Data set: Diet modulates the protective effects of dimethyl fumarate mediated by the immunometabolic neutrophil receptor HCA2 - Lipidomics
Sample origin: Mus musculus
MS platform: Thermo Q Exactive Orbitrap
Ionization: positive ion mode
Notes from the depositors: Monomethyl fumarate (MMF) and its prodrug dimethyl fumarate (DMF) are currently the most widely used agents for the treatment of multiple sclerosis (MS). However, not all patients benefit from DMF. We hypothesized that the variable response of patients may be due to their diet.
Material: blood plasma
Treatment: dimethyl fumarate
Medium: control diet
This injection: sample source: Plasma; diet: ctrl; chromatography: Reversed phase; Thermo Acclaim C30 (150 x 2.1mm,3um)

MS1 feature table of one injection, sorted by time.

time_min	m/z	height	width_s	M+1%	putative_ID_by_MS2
1.19	892.5335	1.1e7	7	55
1.21	738.4424	4.4e7	5	65
1.21	760.4555	3.8e7	9	81
1.21	782.4677	3.4e7	9	74
1.21	716.9316	2.9e7	5	-
1.21	804.4811	2.9e7	9	67
1.21	672.4035	2.7e7	5	74
1.21	650.3910	2.7e7	5	65
1.21	628.3780	2.1e7	5	-
1.21	826.4939	1.9e7	9	101
1.21	606.3648	1.4e7	9	48
1.21	870.5202	1.2e7	9	99
1.21	848.5073	1.1e7	11	87
1.24	740.9203	1.8e7	9	75
1.24	718.9068	1.7e7	9	75
1.24	696.8946	1.5e7	10	60
1.24	770.9197	1.4e7	5	-
1.24	762.9338	1.4e7	12	77
1.24	806.9592	1.3e7	14	60
1.24	784.9460	1.2e7	14	78
1.27	751.3841	7.7e7	10	72
1.27	817.4228	7.5e7	10	81
1.27	795.4100	7.4e7	10	91
1.27	707.3584	6.4e7	10	73
1.27	861.4488	6.4e7	10	63
1.27	685.3455	4.8e7	10	71
1.27	853.4619	4.2e7	10	60
1.27	883.4617	4.1e7	10	93
1.27	803.3962	3.8e7	10	75
1.27	655.3458	3.6e7	10	76
1.27	781.3836	2.8e7	10	94
1.27	875.4750	2.8e7	10	90
1.27	759.3705	2.8e7	8	82
1.27	825.4098	2.8e7	10	87
1.27	847.4225	2.6e7	8	93
1.27	927.4878	2.3e7	10	83
1.27	869.4363	2.2e7	10	84
1.27	715.3451	2.0e7	9	66
1.27	641.3194	1.9e7	13	57
1.27	949.5011	1.8e7	10	85
1.27	693.3328	1.7e7	8	87
1.27	891.4481	1.4e7	12	114
1.27	913.4615	1.4e7	8	117
1.27	589.3068	1.1e7	10	-
1.30	773.3971	8.8e7	10	80
1.30	729.3715	7.8e7	10	60
1.30	839.4358	7.0e7	10	70
1.30	743.3974	7.0e7	10	71
1.30	721.3846	6.9e7	10	66
1.30	787.4230	6.6e7	10	75
1.30	765.4100	6.5e7	10	75
1.30	809.4360	5.6e7	10	72
1.30	699.3717	4.9e7	10	79
1.30	831.4492	4.7e7	10	91
1.30	677.3588	4.3e7	10	82
1.30	663.3323	3.8e7	10	52
1.30	905.4747	3.2e7	10	98
1.30	897.4877	2.7e7	10	59
1.30	737.3583	2.6e7	9	64
1.30	633.3328	2.3e7	10	50
1.30	919.5002	1.4e7	10	109
1.30	1287.7038	1.4e7	10	70
1.30	611.3198	1.3e7	10	81
1.30	1391.7271	1.3e7	9	78
1.30	671.3192	1.3e7	9	30
1.30	1419.7792	1.3e7	9	59
1.30	1243.6757	1.3e7	13	56
1.30	1331.7287	1.3e7	10	97
1.30	1375.7558	1.3e7	13	60
1.30	1303.6741	1.2e7	9	52
1.30	1435.7523	1.2e7	9	72
1.30	1347.7023	1.2e7	9	59
1.30	1479.7791	1.1e7	10	94
1.30	1259.6496	1.1e7	9	-
1.30	941.5134	1.1e7	10	-
1.30	935.9767	1.1e7	13	-
1.34	1199.6506	1.2e7	13	48
1.70	279.1140	2.8e7	10	14
2.18	542.3208	2.1e7	12	30	LPC 20:5, C28H48NO7P [M+H]+
2.26	518.3210	3.2e7	14	29	LPC 18:3, C26H48NO7P [M+H]+
2.33	468.3054	1.7e7	12	22	C22H47NO7P+
2.40	590.3179	3.2e7	11	37
2.43	568.3364	4.7e8	13	33
2.43	494.3212	7.1e7	13	25
2.43	1135.6645	2.4e7	10	57	C60H101N2O14P2+
2.43	1133.6478	1.4e7	13	72
2.43	1157.6477	1.2e7	10	58
2.48	1111.6650	4.0e7	13	64
2.53	1087.6662	1.1e8	13	58
2.53	1109.6478	3.0e7	13	61
2.53	566.3185	2.2e7	15	28
2.57	544.3369	9.2e8	12	31
2.57	1085.6486	3.1e7	15	69
2.57	526.3262	2.0e7	12	25
2.61	1063.6665	2.0e8	15	59
2.65	520.3370	1.8e9	15	29
2.65	1039.6669	3.5e8	12	62
2.65	502.3263	4.7e7	15	28
2.67	482.3212	1.9e7	14	22
2.67	1580.9779	1.3e7	12	91
2.73	1061.6479	6.3e7	17	57
2.78	455.2694	1.3e8	10	28
2.78	542.3180	4.4e7	12	26
2.78	483.2448	1.3e7	12	25
2.84	1037.6462	1.9e7	11	60
2.89	546.3513	1.1e8	14	30
2.89	1015.6591	2.4e7	20	43
2.93	1042.6835	1.4e7	14	-
2.93	570.3516	1.3e7	25	-
2.98	518.3181	4.5e7	27	26	C24H50NNaO7P+
3.03	1013.6477	8.8e7	25	51	C48H100N2NaO14P2+
3.07	496.3070	1.2e7	15	-
3.13	496.3367	2.7e9	17	27	C24H51NO7P+
3.13	991.6667	7.1e8	12	57	C48H101N2O14P2+
3.13	478.3262	8.3e7	14	32
3.13	1508.9776	2.7e7	15	100
3.13	1486.9963	1.9e7	12	90
3.13	855.2033	1.1e7	25	82
3.22	1017.6818	1.5e8	13	53
3.22	1024.7253	4.8e7	10	60
3.22	454.2898	1.1e7	19	28	LPE 16:0, C21H44NO7P [M+H]+
3.26	529.3958	2.4e8	12	25
3.26	1039.6636	3.6e7	12	54
3.26	528.3893	1.6e7	12	-
3.30	522.3522	8.5e8	12	29
3.30	1043.6972	8.8e7	10	58	C52H105N2O14P2+
3.30	1050.7408	3.7e7	12	59
3.30	504.3414	1.9e7	15	43
3.30	1072.7227	1.3e7	13	64
3.34	544.3339	4.2e7	16	31	LPC 18:1, C26H52NO7P [M+Na]+
3.34	1065.6790	3.5e7	13	57	C52H104N2NaO14P2+
3.39	540.3623	1.2e7	14	25
3.44	674.4395	1.1e7	17	97
3.44	659.7647	1.1e7	17	115
3.48	548.3675	3.6e7	11	30
3.48	914.5911	1.4e7	17	95
3.48	630.4141	1.1e7	17	100
3.48	645.0894	1.1e7	17	105
3.53	870.5653	1.8e7	16	93
3.53	892.5783	1.7e7	16	93
3.58	482.3575	4.2e7	14	26
3.58	848.5522	1.8e7	17	94
3.62	510.3524	7.8e7	14	28
3.62	826.5393	1.5e7	17	87
3.62	532.3341	1.3e7	14	29
3.62	804.5265	1.1e7	17	80
3.66	616.1731	1.7e7	19	41
3.71	508.3737	2.0e7	13	30
3.98	524.3686	3.0e9	12	30	C26H55NO7P+
3.98	1047.7299	6.9e8	11	59	C52H109N2O14P2+
3.98	1069.7116	1.6e8	12	57	C52H108N2NaO14P2+
3.98	506.3580	7.3e7	12	27	C26H53NO6P+
3.98	1593.0725	5.3e7	11	109
3.98	1593.5743	2.4e7	9	241
3.98	1331.3920	2.3e7	11	146
3.98	1070.2133	1.8e7	12	29
3.98	1571.0906	1.5e7	9	84
4.05	524.3275	1.5e7	12	29
4.05	1073.7464	1.4e7	11	52
4.05	524.3358	1.2e7	12	-
4.10	550.3836	4.3e7	11	28
4.10	482.3222	1.4e7	13	27
4.12	546.3502	1.4e8	24	31	LPC 18:0, C26H54NO7P [M+Na]+
4.12	487.2772	3.3e7	20	28
4.39	538.3860	4.1e7	11	31	LPC 19:0, C27H56NO7P [M+H]+
4.39	510.3914	1.2e7	11	29	LPC O-18:0, C26H56NO6P [M+H]+
4.80	574.3842	1.1e7	10	30
4.83	552.4023	2.3e7	10	32
5.97	580.4339	1.1e7	12	34
7.04	780.5524	9.6e7	13	49	C44H78NO8P [M+H]+
7.06	802.5340	1.6e7	16	47
7.06	1372.7925	1.1e7	10	74
7.10	854.5676	6.6e7	13	58	C50H81NO8P+
7.10	876.5494	1.2e7	13	56	C50H80NO8P [M+Na]+
7.14	804.5517	6.2e7	16	51	C46H79NO8P+
7.14	826.5338	1.2e7	14	50	C46H78NNaO8P+
7.17	701.5580	1.1e8	13	43	C39H77N2O6P [M+H]+
7.17	723.5395	3.6e7	13	42	C39H77N2NaO6P+
7.31	754.5366	1.9e7	14	48
7.39	852.5488	3.6e7	13	51
7.44	830.5678	2.2e8	15	53
7.44	608.4635	2.0e7	13	33	LPC 24:0, C32H66NO7P [M+H]+
7.44	802.5340	1.8e7	17	-	C44H78NO8P [M+Na]+
7.44	782.5585	1.6e7	17	-
7.53	730.5367	4.6e7	18	44	PC 32:2, C40H76NO8P [M+H]+
7.60	804.5520	4.5e7	12	52	C46H78NO8P [M+H]+
7.64	711.5395	1.2e7	14	43
7.69	756.5522	3.3e8	23	47	PC 34:3, C42H78NO8P [M+H]+
7.69	689.5577	4.7e7	14	44
7.69	778.5339	4.1e7	21	45	C42H78NNaO8P+
7.69	792.5519	2.5e7	14	48	C45H79NO8P+
7.73	806.5674	7.2e8	16	51
7.73	828.5484	8.7e7	16	50	C46H80NO8P [M+Na]+
7.73	896.5359	1.2e7	12	54
7.73	1612.1274	1.2e7	12	103
7.73	1634.1095	1.1e7	12	94
7.85	780.5521	2.5e8	16	47	C44H78NO8P [M+H]+
7.85	802.5333	2.5e7	16	50
7.91	599.5014	6.8e7	11	42
7.91	876.5567	3.4e7	11	52
7.91	719.5678	1.7e7	11	41	C39H79N2O7P [M+H]+
7.91	859.5299	1.1e7	11	51
7.91	881.5123	1.1e7	11	53
7.94	1562.1101	1.2e7	27	80
7.99	782.5678	1.4e9	14	49
7.99	804.5487	1.1e8	21	47
7.99	1564.1267	5.3e7	11	90
7.99	1586.1082	2.9e7	14	109
8.04	768.5531	3.6e7	15	45
8.04	625.5176	2.4e7	12	45	C41H70O5 [M+H-H2O]+
8.04	902.5733	1.2e7	12	54
8.09	575.5021	2.6e7	12	38	C37H68O5 [M+H-H2O]+
8.25	794.5678	1.6e7	17	53	C45H80NO8P [M+H]+
8.30	778.5351	2.9e7	20	45	C42H78NNaO8P+
8.30	766.5347	1.5e7	11	43
8.33	744.5532	1.1e8	14	46	C41H79NO8P+
8.33	1194.8166	3.9e7	10	76
8.38	1562.1098	1.5e7	10	101
8.38	1232.3292	1.1e7	19	-
8.42	828.5482	9.3e7	27	51
8.42	1634.1094	4.1e7	19	134
8.42	770.5683	3.0e7	19	51	C43H80NO8P [M+H]+
8.42	806.5060	2.1e7	19	54
8.42	2038.3927	1.9e7	12	-
8.47	806.5682	5.4e9	15	51	C46H81NO8P+
8.47	703.5733	8.3e8	16	44
8.47	1612.1281	5.3e8	15	102
8.47	1509.1330	1.1e8	12	91
8.58	832.5825	8.9e8	15	54	C48H82NO8P [M+H]+
8.58	1638.1426	9.1e7	13	106
8.58	706.5366	4.4e7	16	46	PC 30:0, C38H76NO8P [M+H]+
8.58	725.5547	1.8e7	22	44
8.58	1535.1511	1.1e7	13	87
8.64	1660.1244	2.1e7	15	96
8.64	1664.1594	1.7e7	13	98
8.64	1545.2092	1.3e7	13	-
8.69	738.6456	3.2e8	13	45
8.69	854.5646	4.2e7	16	57
8.69	792.5888	3.6e7	13	47	PC O-38:6, C46H82NO7P [M+H]+
8.69	760.6276	3.2e7	13	-
8.69	737.6401	1.4e7	13	-
8.69	805.6197	1.4e7	13	-
8.75	732.5529	1.9e8	16	45
8.80	729.5895	3.1e7	13	47	SM 36:2;O2, C41H81N2O6P [M+H]+
8.80	858.5980	2.6e7	17	52	C50H84NO8P [M+H]+
8.86	782.5686	6.7e9	17	49
8.86	1564.1294	9.2e8	17	98
8.86	804.5487	7.4e7	21	51	C44H80NO8P [M+Na]+
8.86	1546.0836	4.1e7	13	83
8.86	764.5222	3.6e7	13	50	PE 38:6, C43H74NO8P [M+H]+
8.86	1586.1091	3.2e7	17	128
8.86	786.5779	2.7e7	17	-
8.86	1514.1123	2.6e7	13	83
8.86	2369.6763	2.2e7	17	50
8.86	1576.1214	1.4e7	21	53
8.86	2345.6845	1.3e7	17	-
8.86	623.5028	1.2e7	13	47
8.91	570.5457	4.5e7	17	40
8.91	782.5090	3.3e7	17	60
8.91	1524.1197	2.5e7	17	90
8.91	782.4726	1.6e7	14	-
8.97	808.5823	1.5e9	17	53
8.97	1590.1426	2.4e8	13	99
8.97	1616.1576	3.9e7	13	97
8.97	830.5649	1.8e7	13	61
8.97	1613.1244	1.3e7	10	-
8.97	790.5368	1.1e7	20	-	C45H77NO8P+
9.03	1540.1269	2.6e8	17	98
9.03	1567.1423	1.9e8	24	-
9.03	820.5803	2.2e7	14	55	C47H83NO8P+
9.03	1563.1118	1.1e7	21	-
9.08	2286.6818	1.8e7	10	-
9.08	1906.4000	1.2e7	13	146
9.14	758.5689	8.3e9	21	47	C42H81NO8P+
9.14	1516.1299	2.1e9	13	94
9.14	2273.6863	2.3e7	13	206
9.14	1895.9101	2.1e7	13	-
9.14	1527.6173	1.4e7	13	96
9.14	1516.9306	1.3e7	13	-
9.14	705.5883	1.2e7	21	39	C39H82N2O6P+
9.19	1538.1097	3.9e7	21	127
9.19	2296.1718	2.3e7	10	175
9.19	2295.6712	1.9e7	17	215
9.19	1538.6111	1.4e7	14	76
9.19	1543.5908	1.3e7	14	-
9.19	1916.8945	1.1e7	14	246
9.25	1542.1437	4.6e8	14	97
9.25	780.5496	1.2e8	27	45	C42H80NO8P [M+Na]+
9.25	790.5712	2.7e7	14	52	C46H81NO7P+
9.25	1498.0832	2.4e7	11	69
9.25	2322.1880	1.5e7	14	165
9.25	2321.6856	1.3e7	14	190
9.25	1551.1166	1.3e7	20	149
9.31	784.5834	2.3e9	20	49
9.31	1568.1549	1.1e8	28	89
9.31	834.5987	6.5e7	44	55	PC 40:6, C48H84NO8P [M+H]+
9.31	740.5226	4.3e7	14	43	PE 36:4, C41H74NO8P [M+H]+
9.31	1565.1300	3.8e7	17	-
9.31	599.5020	1.9e7	14	35
9.31	1524.0991	1.6e7	17	90
9.37	806.5660	8.5e7	20	49	C46H81NO8P+
9.37	832.5837	1.9e7	23	50	PC 40:7, C48H82NO8P [M+H]+
9.37	1591.1471	1.6e7	17	-
9.43	820.5833	9.0e7	17	53	C47H82NO8P [M+H]+
9.43	766.5372	2.9e7	13	44	C43H77NO8P+
9.43	717.5909	1.2e7	16	39	SM 35:1;O2, C40H81N2O6P [M+H]+
9.43	625.5183	1.1e7	13	48	C41H70O5 [M+H-H2O]+
9.48	720.5540	2.6e7	16	40
9.48	836.5425	1.3e7	12	55	C46H78NO10P [M+H]+
9.53	775.5941	6.1e7	12	47
9.53	1559.1729	1.1e7	9	92
9.58	753.6136	2.1e9	17	46
9.58	1506.2180	1.8e8	13	85
9.58	1511.1734	5.7e7	13	83
9.58	1505.2119	2.0e7	10	-
9.58	716.5219	1.9e7	13	42	C39H75NO8P+
9.58	1545.1952	1.4e7	14	92
9.58	575.5023	1.1e7	13	42	C37H67O4+
9.63	808.5834	4.1e8	17	50
9.63	627.5342	4.1e8	17	46
9.63	904.5900	1.8e8	17	52
9.63	792.5885	1.4e8	20	52	PC O-38:6, C46H82NO7P [M+H]+
9.63	752.6078	1.3e8	17	-
9.63	1537.1894	1.2e8	14	91
9.63	887.5632	6.5e7	17	48
9.63	1640.1682	3.9e7	14	95
9.63	1561.1889	3.9e7	17	89
9.63	1791.1458	2.9e7	11	104
9.63	1774.1187	2.9e7	11	108
9.63	1671.1402	2.4e7	17	94
9.63	1592.1599	2.1e7	17	99
9.70	818.6041	1.0e8	18	52
9.70	746.5702	4.8e7	20	46
9.70	1568.1603	4.8e7	17	93
9.70	909.5455	1.7e7	20	56
9.76	810.5981	2.2e8	27	48	C46H84NO8P [M+H]+
9.76	766.5743	1.3e8	17	49	C44H81NO7P+
9.76	748.5283	4.6e7	14	44
9.76	742.5380	1.3e7	18	52	C41H77NO8P+
9.81	774.5440	1.3e7	16	52	C45H77NO7P+
9.92	796.5848	2.7e8	16	50	C45H83NO8P+
9.92	807.6365	6.0e7	16	51
9.92	603.5348	5.5e7	13	42
9.92	812.5434	3.0e7	17	50
9.92	818.5663	2.6e7	19	52	C45H82NNaO8P+
9.92	880.5909	2.1e7	13	49
9.92	822.5997	1.7e7	17	52	C47H85NO8P+
10.03	663.4543	6.9e8	13	46
10.03	1342.9282	2.4e8	13	93
10.03	607.3910	1.3e8	13	41
10.03	680.4800	9.7e7	13	48
10.03	708.5115	8.9e7	13	50
10.03	1347.8820	6.8e7	13	100
10.03	685.4352	6.8e7	13	46
10.03	1370.9580	5.0e7	13	94
10.03	551.3284	3.9e7	13	36
10.03	495.2657	2.1e7	13	35
10.03	1325.9011	1.8e7	13	-
10.03	1350.9494	1.4e7	10	-
10.03	711.5662	1.3e7	13	42
10.03	723.5098	1.2e7	13	-
10.09	682.5398	1.1e7	16	47
10.14	768.5913	3.4e8	17	49	PC O-36:4, C44H82NO7P [M+H]+
10.14	742.5750	2.9e7	17	49	C42H80NO7P [M+H]+
10.19	772.5855	4.1e8	17	46	C43H82NO8P [M+H]+
10.19	794.5691	4.3e7	14	50
10.19	790.5722	3.9e7	17	49
10.19	718.5749	1.1e7	30	43	PC O-32:1, C40H80NO7P [M+H]+
10.25	794.6051	2.5e8	17	52	C46H84NO7P [M+H]+
10.25	724.5282	5.4e7	14	45	C41H75NO7P+
10.25	816.5873	4.0e7	17	49
10.25	799.6030	1.3e7	20	29
10.37	1668.1925	1.6e8	10	102
10.37	856.5806	9.7e7	18	55
10.37	860.6146	3.7e7	18	59
10.37	1690.1741	3.0e7	10	117
10.37	750.5431	2.8e7	18	48	C43H77NO7P+
10.37	1606.1851	1.2e7	14	91
10.37	1584.1338	1.1e7	10	117
10.42	834.6007	2.6e9	18	53	C48H85NO8P+
10.42	731.6065	1.1e8	18	46	C41H84N2O6P+
10.42	744.5895	9.1e7	18	47
10.42	1568.1611	8.9e7	14	92
10.42	1590.1417	1.8e7	14	97
10.42	820.6210	1.5e7	25	58
10.49	734.5695	1.1e9	14	45
10.49	756.5508	3.8e7	14	41
10.49	1468.1294	2.4e7	14	86
10.49	771.6072	1.6e7	18	-
10.55	1494.1459	7.0e7	18	92
10.55	1594.1764	6.4e7	15	101
10.55	627.5344	1.7e7	15	52
10.55	1516.1273	1.5e7	15	104
10.55	1616.1586	1.3e7	15	114
10.67	760.5853	3.3e9	22	47	C42H82NO8P [M+H]+
10.67	1520.1624	2.9e8	14	94
10.67	782.5654	1.2e8	18	47	C42H82NNaO8P+
10.67	1542.1432	6.3e7	14	101
10.67	1162.8568	1.5e7	14	-
10.72	1546.1756	3.2e7	14	91
